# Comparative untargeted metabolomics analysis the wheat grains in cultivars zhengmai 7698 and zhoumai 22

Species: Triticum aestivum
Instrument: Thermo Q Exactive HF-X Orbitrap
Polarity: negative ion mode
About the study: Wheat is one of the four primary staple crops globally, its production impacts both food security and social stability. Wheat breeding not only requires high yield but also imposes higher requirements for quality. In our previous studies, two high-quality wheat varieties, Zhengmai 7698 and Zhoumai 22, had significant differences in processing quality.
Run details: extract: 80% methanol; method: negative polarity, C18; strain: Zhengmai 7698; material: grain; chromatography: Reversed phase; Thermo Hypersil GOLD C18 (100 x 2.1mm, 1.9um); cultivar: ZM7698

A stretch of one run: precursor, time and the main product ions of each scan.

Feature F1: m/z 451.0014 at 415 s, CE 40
110.976 | 33; 112.984 | 55; 178.965 | 21; 214.992 | 99; 300.975 | 19;
301.009 | 13; 302.987 | 13; 314.247 | 35; 314.989 | 15; 315.248 | 12;
340.987 | 12; 350.995 | 30; 370.995 | 13; 382.233 | 29; 390.995 | 35;
411.001 | 32; 430.999 | 30; 451.003 | 100

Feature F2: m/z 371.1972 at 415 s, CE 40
89.042 | 10; 149.009 | 19; 166.926 | 14; 214.995 | 8; 223.028 | 54;
254.988 | 7; 262.996 | 7; 264.990 | 8; 295.232 | 7; 300.992 | 16;
302.991 | 24; 304.982 | 21; 310.999 | 8; 313.239 | 43; 322.998 | 7;
330.989 | 24; 350.995 | 37; 371.201 | 100

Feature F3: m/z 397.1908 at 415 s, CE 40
146.924 | 7; 192.930 | 6; 199.135 | 6; 240.992 | 10; 288.995 | 9;
290.985 | 22; 300.966 | 5; 301.008 | 9; 306.984 | 5; 316.990 | 7;
328.990 | 11; 336.996 | 9; 349.169 | 23; 351.185 | 41; 356.987 | 28;
376.994 | 31; 395.181 | 8; 397.190 | 100

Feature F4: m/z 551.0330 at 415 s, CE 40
54.008 | 44; 57.992 | 50; 61.955 | 54; 278.919 | 58; 300.978 | 100;
301.019 | 53; 438.282 | 50; 450.992 | 76; 470.988 | 68; 491.006 | 74;
511.009 | 66; 531.009 | 88

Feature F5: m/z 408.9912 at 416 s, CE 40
92.995 | 19; 152.996 | 30; 216.991 | 17; 252.992 | 29; 271.718 | 14;
288.990 | 17; 290.989 | 25; 300.993 | 100; 302.991 | 53; 304.987 | 16;
318.983 | 21; 321.001 | 31; 322.996 | 22; 328.988 | 23; 340.988 | 51;
349.001 | 24; 368.987 | 100; 388.994 | 91

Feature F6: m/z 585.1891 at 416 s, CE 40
112.985 | 100; 180.973 | 17; 214.225 | 35; 214.250 | 7; 248.964 | 7;
300.972 | 5; 301.012 | 6; 313.238 | 28; 381.226 | 40; 449.218 | 4

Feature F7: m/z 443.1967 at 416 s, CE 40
78.958 | 7; 102.956 | 54; 112.984 | 15; 170.945 | 8; 214.254 | 16;
238.931 | 23; 300.997 | 14; 307.112 | 13; 314.992 | 12; 342.987 | 11;
349.170 | 16; 351.185 | 34; 362.995 | 14; 382.993 | 17; 397.191 | 100;
402.993 | 19; 422.993 | 23; 441.186 | 6

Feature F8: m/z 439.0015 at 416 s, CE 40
102.957 | 16; 112.986 | 7; 166.926 | 8; 214.007 | 100; 290.990 | 12;
292.989 | 6; 300.993 | 30; 314.995 | 7; 338.995 | 20; 350.991 | 9;
352.986 | 8; 358.996 | 13; 371.200 | 10; 371.248 | 15; 378.995 | 25;
399.003 | 26; 419.019 | 22; 439.006 | 65

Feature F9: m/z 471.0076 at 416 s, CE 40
52.077 | 8; 112.986 | 12; 216.991 | 11; 266.989 | 11; 294.225 | 9;
301.001 | 64; 314.990 | 16; 350.992 | 13; 364.989 | 12; 371.000 | 21;
380.994 | 10; 390.999 | 32; 411.001 | 36; 431.000 | 30; 451.002 | 39;
456.249 | 10; 471.010 | 100

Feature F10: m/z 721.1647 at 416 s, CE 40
112.984 | 15; 214.816 | 100; 214.843 | 67; 300.997 | 44; 631.124 | 13;
671.512 | 15

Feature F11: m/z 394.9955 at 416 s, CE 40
87.925 | 8; 102.948 | 100; 146.938 | 68; 190.928 | 82; 190.995 | 10;
238.996 | 8; 240.992 | 12; 264.991 | 8; 274.993 | 9; 288.991 | 8;
300.996 | 24; 306.982 | 9; 314.993 | 33; 326.992 | 17; 328.988 | 17;
334.994 | 27; 354.992 | 41; 375.000 | 45

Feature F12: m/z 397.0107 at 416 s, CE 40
146.925 | 11; 192.930 | 14; 240.993 | 24; 288.994 | 25; 290.986 | 59;
300.995 | 14; 306.985 | 14; 308.999 | 10; 310.995 | 13; 316.994 | 23;
328.991 | 22; 329.238 | 13; 336.999 | 26; 349.168 | 45; 351.185 | 100;
356.987 | 84; 376.995 | 74; 395.181 | 21

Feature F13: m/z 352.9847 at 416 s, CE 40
78.958 | 100; 96.960 | 23; 120.962 | 26; 148.957 | 65; 216.944 | 35;
216.989 | 41; 219.120 | 25; 219.147 | 25; 264.988 | 39; 266.987 | 95;
284.999 | 24; 285.127 | 50; 285.210 | 21; 292.989 | 39; 300.986 | 14;
304.989 | 25; 312.996 | 37; 332.987 | 96

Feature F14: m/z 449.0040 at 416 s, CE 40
112.985 | 100; 155.109 | 4; 171.104 | 4; 174.957 | 6; 214.267 | 45;
295.231 | 4; 300.994 | 17; 302.990 | 7; 313.238 | 95; 340.988 | 4;
368.990 | 10; 381.227 | 97; 388.996 | 14; 408.999 | 17; 428.992 | 16;
449.003 | 38

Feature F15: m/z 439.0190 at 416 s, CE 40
79.075 | 18; 102.956 | 36; 159.094 | 21; 264.995 | 24; 266.987 | 23;
300.978 | 76; 301.018 | 38; 302.991 | 37; 330.985 | 29; 338.992 | 62;
350.988 | 21; 358.997 | 74; 364.005 | 20; 369.007 | 21; 371.249 | 49;
378.994 | 56; 399.003 | 100; 418.996 | 72

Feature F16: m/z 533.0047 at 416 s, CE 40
112.986 | 12; 300.993 | 100; 329.011 | 17; 397.195 | 20; 473.004 | 18;
493.007 | 18; 513.015 | 38

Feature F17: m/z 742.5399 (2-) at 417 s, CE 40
214.209 | 29; 214.234 | 5; 255.233 | 37; 279.233 | 100; 300.994 | 9;
480.315 | 5; 742.540 | 58

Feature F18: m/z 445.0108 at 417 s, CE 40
104.953 | 90; 112.985 | 56; 214.170 | 30; 214.205 | 100; 214.245 | 32;
240.935 | 50; 288.992 | 25; 290.990 | 33; 301.005 | 27; 316.986 | 23;
324.992 | 29; 338.991 | 24; 345.005 | 25; 364.994 | 64; 377.195 | 35;
385.002 | 63; 404.996 | 93; 425.005 | 86

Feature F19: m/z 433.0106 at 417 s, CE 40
152.996 | 24; 216.008 | 100; 216.991 | 12; 228.991 | 13; 240.992 | 17;
256.987 | 16; 266.988 | 23; 276.991 | 13; 300.980 | 17; 301.011 | 13;
302.988 | 12; 306.984 | 20; 324.993 | 15; 326.989 | 13; 352.990 | 35;
372.995 | 34; 392.993 | 51; 412.997 | 50

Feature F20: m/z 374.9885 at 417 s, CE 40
78.958 | 6; 102.956 | 100; 112.985 | 22; 170.945 | 14; 238.931 | 21;
240.993 | 13; 266.991 | 13; 274.995 | 8; 290.990 | 7; 295.003 | 8;
300.985 | 18; 306.982 | 8; 307.197 | 16; 314.993 | 35; 326.989 | 10;
329.175 | 9; 334.991 | 26; 354.993 | 42

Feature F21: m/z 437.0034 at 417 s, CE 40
136.932 | 15; 164.926 | 46; 174.956 | 16; 213.832 | 100; 213.858 | 20;
232.918 | 20; 288.991 | 13; 290.990 | 15; 300.985 | 31; 309.000 | 11;
328.986 | 12; 336.998 | 22; 350.989 | 10; 356.996 | 30; 376.994 | 34;
396.999 | 47; 416.999 | 43; 437.005 | 85

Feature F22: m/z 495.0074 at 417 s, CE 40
112.984 | 40; 153.942 | 6; 154.974 | 14; 158.893 | 7; 213.783 | 17;
213.807 | 100; 222.964 | 11; 290.954 | 26; 299.332 | 8; 300.972 | 14;
301.012 | 15; 374.994 | 7; 394.999 | 11; 414.994 | 12; 434.990 | 13;
455.003 | 20; 475.011 | 24; 495.005 | 44

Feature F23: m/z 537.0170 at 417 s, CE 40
112.986 | 21; 213.875 | 100; 213.900 | 9; 248.964 | 7; 300.989 | 36;
388.992 | 7; 436.996 | 6; 457.017 | 10; 476.996 | 8; 497.001 | 9;
517.002 | 11

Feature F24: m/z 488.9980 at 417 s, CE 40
120.962 | 25; 148.956 | 100; 213.828 | 19; 213.868 | 93; 213.904 | 27;
216.947 | 34; 252.992 | 17; 284.936 | 35; 300.989 | 51; 302.991 | 15;
352.923 | 15; 368.992 | 13; 388.996 | 21; 408.995 | 33; 428.997 | 42;
448.999 | 35; 469.003 | 21

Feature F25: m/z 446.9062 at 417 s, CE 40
146.960 | 50; 152.995 | 8; 174.955 | 100; 215.959 | 7; 215.986 | 5;
242.944 | 47; 310.930 | 8; 427.000 | 5

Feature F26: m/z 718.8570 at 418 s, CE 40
165.837 | 6; 213.991 | 100; 300.999 | 23; 708.385 | 6

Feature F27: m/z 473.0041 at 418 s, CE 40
74.101 | 21; 200.883 | 27; 276.993 | 21; 300.989 | 67; 324.993 | 30;
326.992 | 23; 328.987 | 33; 352.996 | 32; 364.990 | 33; 392.988 | 73;
412.994 | 92; 432.988 | 100; 452.999 | 72

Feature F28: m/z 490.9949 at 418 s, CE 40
67.029 | 7; 78.958 | 12; 112.985 | 10; 152.997 | 8; 201.137 | 8;
213.946 | 26; 213.972 | 100; 228.152 | 7; 228.988 | 9; 300.966 | 15;
301.007 | 26; 314.989 | 9; 364.986 | 10; 390.996 | 8; 410.994 | 12;
430.992 | 21; 450.987 | 12; 471.006 | 24

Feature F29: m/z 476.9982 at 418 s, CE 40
70.059 | 8; 78.958 | 46; 95.018 | 9; 152.996 | 9; 215.159 | 100;
288.994 | 9; 300.994 | 34; 351.957 | 10; 353.001 | 10; 372.994 | 10;
376.990 | 24; 390.985 | 8; 396.992 | 9; 416.998 | 14; 436.997 | 18;
457.007 | 32; 476.997 | 61

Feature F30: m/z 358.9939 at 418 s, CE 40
92.995 | 17; 112.986 | 24; 154.997 | 12; 240.991 | 15; 250.995 | 16;
252.992 | 25; 254.987 | 15; 268.986 | 11; 271.003 | 25; 278.988 | 14;
288.993 | 10; 290.985 | 81; 292.986 | 16; 299.005 | 13; 300.995 | 24;
318.987 | 84; 338.994 | 100
